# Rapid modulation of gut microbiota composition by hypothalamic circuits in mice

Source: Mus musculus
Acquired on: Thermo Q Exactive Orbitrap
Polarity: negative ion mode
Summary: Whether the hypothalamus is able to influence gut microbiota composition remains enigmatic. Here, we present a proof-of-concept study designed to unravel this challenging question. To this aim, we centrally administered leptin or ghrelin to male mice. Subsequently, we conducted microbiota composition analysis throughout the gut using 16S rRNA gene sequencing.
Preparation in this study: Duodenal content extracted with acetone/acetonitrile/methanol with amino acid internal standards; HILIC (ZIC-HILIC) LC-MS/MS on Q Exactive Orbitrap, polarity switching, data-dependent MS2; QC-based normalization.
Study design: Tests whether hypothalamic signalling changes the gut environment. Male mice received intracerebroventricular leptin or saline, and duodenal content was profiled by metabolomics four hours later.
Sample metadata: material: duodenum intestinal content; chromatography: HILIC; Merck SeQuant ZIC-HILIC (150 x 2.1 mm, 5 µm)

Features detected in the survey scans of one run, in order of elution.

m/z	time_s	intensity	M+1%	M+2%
584.3232	988	2.7e5	-	-
345.2145	988	1.8e5	-	-
410.2115	988	1.3e5	-	-
369.1982	988	6.9e4	-	-
415.2037	988	5.6e4	-	-
251.1149	988	4.3e4	-	-
162.9835	988	4.2e4	-	-
205.0359	988	3.9e4	-	-
137.0467	988	3.6e4	-	-
172.0989	988	2.9e4	-	-
90.9812	991	4.2e5	-	-
156.0789	991	1.1e5	-	-
276.1387	991	9.1e4	-	-
383.1928	991	7.6e4	-	-
319.0347	991	5.5e4	-	-
403.3067	991	5.0e4	-	-
373.2207	994	1.5e5	-	-
182.9817	994	1.2e5	-	-
533.1048	994	1.1e5	-	-
327.2332	994	5.6e4	-	-
84.0097	994	4.5e4	-	-
173.0831	994	2.5e4	-	-
258.0818	997	1.1e5	-	-
203.9373	997	8.0e4	-	-
82.9466	997	5.3e4	-	-
299.0961	997	5.2e4	-	-
666.1633	997	2.9e4	-	-
255.1099	1001	4.7e5	-	-
244.1667	1001	2.1e5	-	-
272.1726	1001	1.5e5	-	-
139.0525	1001	3.4e4	-	-
68.9958	1004	3.6e5	-	-
187.8617	1004	3.0e5	-	-
160.8430	1004	2.7e5	-	-
162.8403	1004	2.4e5	-	-
189.8587	1004	1.8e5	-	-
514.2841	1004	1.7e5	-	-
214.8805	1004	1.1e5	-	-
91.0292	1004	1.1e5	-	-
164.8371	1004	7.5e4	-	-
